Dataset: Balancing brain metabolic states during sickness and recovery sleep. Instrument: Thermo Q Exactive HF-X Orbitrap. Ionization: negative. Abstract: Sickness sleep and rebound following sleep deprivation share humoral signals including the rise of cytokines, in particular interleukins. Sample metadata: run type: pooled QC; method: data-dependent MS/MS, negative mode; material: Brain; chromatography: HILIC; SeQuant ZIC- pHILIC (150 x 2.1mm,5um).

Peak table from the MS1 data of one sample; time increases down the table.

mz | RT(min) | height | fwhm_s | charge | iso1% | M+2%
93.0012 | 5.78 | 9.6e5 | 8 | - | - | -
91.0220 | 5.79 | 6.9e6 | 6 | - | - | -
117.9285 | 5.79 | 4.9e6 | 8 | - | - | -
87.0450 | 5.79 | 4.5e6 | 36 | - | - | -
166.9935 | 5.79 | 1.7e6 | 9 | - | - | -
128.0352 | 5.80 | 4.7e6 | 3 | - | - | -
78.9589 | 5.80 | 5.7e5 | 3 | - | - | -
178.8440 | 5.82 | 2.7e6 | 13 | - | - | -
112.0515 | 5.82 | 1.6e6 | 5 | - | - | -
95.9800 | 5.82 | 8.4e5 | 3 | - | - | -
187.0723 | 5.83 | 1.3e6 | 7 | - | - | -
138.0195 | 5.85 | 4.3e6 | 86 | - | - | -
84.0090 | 5.85 | 1.6e6 | 10 | - | - | -
166.9935 | 5.85 | 1.5e6 | 4 | - | - | -
78.9188 | 5.85 | 1.1e6 | 17 | - | - | -
128.0352 | 5.87 | 5.0e6 | 4 | - | - | -
129.0192 | 5.87 | 4.4e6 | 4 | - | - | -
121.0293 | 5.89 | 4.9e6 | 19 | - | - | -
106.0409 | 5.89 | 3.8e6 | 4 | - | - | -
191.0196 | 5.89 | 3.4e6 | 17 | - | - | -
180.8420 | 5.89 | 2.9e6 | 20 | - | - | -
85.0294 | 5.89 | 1.4e6 | 26 | - | - | -
93.0012 | 5.89 | 9.8e5 | 5 | - | - | -
109.0405 | 5.89 | 6.6e5 | 4 | - | - | -
115.0763 | 5.92 | 6.0e6 | 10 | - | - | -
194.9057 | 5.92 | 3.9e6 | 25 | - | - | -
73.0294 | 5.92 | 3.0e6 | 49 | - | - | -
89.0243 | 5.92 | 2.5e6 | 6 | - | - | -
178.8440 | 5.92 | 2.5e6 | 9 | - | - | -
95.9800 | 5.92 | 8.6e5 | 6 | - | - | -
76.9700 | 5.92 | 7.1e5 | 11 | - | - | -
129.0192 | 5.93 | 4.6e6 | 11 | - | - | -
143.1076 | 5.93 | 4.3e6 | 28 | - | - | -
166.9935 | 5.93 | 1.5e6 | 8 | - | - | -
80.9167 | 5.93 | 1.3e6 | 18 | - | - | -
93.0345 | 5.95 | 5.3e6 | 17 | - | - | -
255.2328 | 5.95 | 2.5e6 | 15 | - | - | -
174.0406 | 5.95 | 2.0e6 | 127 | - | - | -
114.9339 | 5.95 | 1.9e6 | 4 | - | - | -
112.0515 | 5.95 | 1.7e6 | 6 | - | - | -
84.0090 | 5.95 | 1.5e6 | 16 | - | - | -
115.0399 | 5.95 | 1.1e6 | 60 | 1 | 6 | -
270.9457 | 5.95 | 6.3e5 | 18 | - | - | -
102.0559 | 5.96 | 9.1e5 | 153 | - | - | -
272.9437 | 5.98 | 5.6e5 | 17 | - | - | -
76.9699 | 6.01 | 8.0e5 | 5 | - | - | -
136.1009 | 6.01 | 5.7e5 | 12 | - | - | -
219.1752 | 6.02 | 4.2e6 | 19 | - | - | -
147.0297 | 6.02 | 5.6e5 | 9 | - | - | -
91.0220 | 6.03 | 6.8e6 | 16 | - | - | -
157.1232 | 6.03 | 5.4e6 | 42 | - | - | -
128.0352 | 6.03 | 5.3e6 | 10 | - | - | -
194.9057 | 6.03 | 4.2e6 | 8 | - | - | -
199.0375 | 6.05 | 4.3e6 | 6 | - | - | -
236.0046 | 6.05 | 7.9e5 | 48 | - | - | -
128.0352 | 6.11 | 5.8e6 | 9 | - | - | -
112.0515 | 6.11 | 1.8e6 | 22 | - | - | -
93.0345 | 6.12 | 5.0e6 | 6 | - | - | -
114.9340 | 6.12 | 2.0e6 | 14 | - | - | -
129.0192 | 6.14 | 4.8e6 | 6 | - | - | -
199.0376 | 6.15 | 6.9e6 | 30 | 1 | 6 | 1
106.0409 | 6.15 | 1.3e6 | 4 | - | - | -
78.9590 | 6.15 | 6.6e5 | 25 | - | - | -
194.9057 | 6.18 | 5.2e6 | 9 | - | - | -
117.9285 | 6.18 | 4.7e6 | 9 | - | - | -
166.9935 | 6.18 | 1.6e6 | 11 | - | - | -
95.9800 | 6.18 | 1.1e6 | 17 | - | - | -
169.0981 | 6.18 | 8.3e5 | 164 | - | - | -
96.9695 | 6.21 | 2.1e6 | 7 | - | - | -
121.0293 | 6.22 | 4.7e6 | 4 | - | - | -
76.9700 | 6.22 | 9.4e5 | 6 | - | - | -
112.9862 | 6.24 | 6.6e5 | 6 | - | - | -
84.0090 | 6.25 | 1.6e6 | 4 | - | - | -
106.0410 | 6.25 | 1.3e6 | 3 | - | - | -
129.0192 | 6.26 | 5.2e6 | 8 | - | - | -
135.0311 | 6.29 | 2.7e6 | 7 | 1 | 6 | -
143.1076 | 6.31 | 4.2e6 | 14 | - | - | -
168.0499 | 6.31 | 5.7e5 | 242 | - | - | -
95.9801 | 6.32 | 1.1e6 | 9 | - | - | -
166.9935 | 6.34 | 1.8e6 | 19 | 1 | 3 | -
85.0294 | 6.34 | 1.3e6 | 7 | - | - | -
118.9267 | 6.34 | 1.1e6 | 18 | - | - | -
91.0220 | 6.35 | 6.9e6 | 15 | - | - | -
93.0012 | 6.35 | 1.0e6 | 31 | - | - | -
76.9700 | 6.35 | 1.0e6 | 10 | - | - | -
105.9893 | 6.37 | 2.4e6 | 77 | - | - | -
298.9627 | 6.37 | 2.2e6 | 28 | 1 | 4 | 3
84.0090 | 6.37 | 1.7e6 | 10 | - | - | -
254.0152 | 6.37 | 1.5e6 | 35 | 1 | 7 | -
115.0763 | 6.38 | 6.2e6 | 5 | - | - | -
219.1753 | 6.38 | 4.3e6 | 15 | - | - | -
138.0195 | 6.38 | 4.2e6 | 22 | - | - | -
151.0260 | 6.38 | 3.7e6 | 17 | 1 | 5 | -
191.0196 | 6.38 | 3.6e6 | 32 | - | - | -
129.0920 | 6.38 | 3.0e6 | 26 | - | - | -
95.9801 | 6.38 | 1.2e6 | 16 | - | - | -
295.8309 | 6.38 | 7.9e5 | 27 | - | - | -
78.9590 | 6.38 | 6.6e5 | 9 | - | - | -
205.8950 | 6.38 | 5.6e5 | 30 | - | - | -
129.0192 | 6.39 | 5.2e6 | 9 | - | - | -
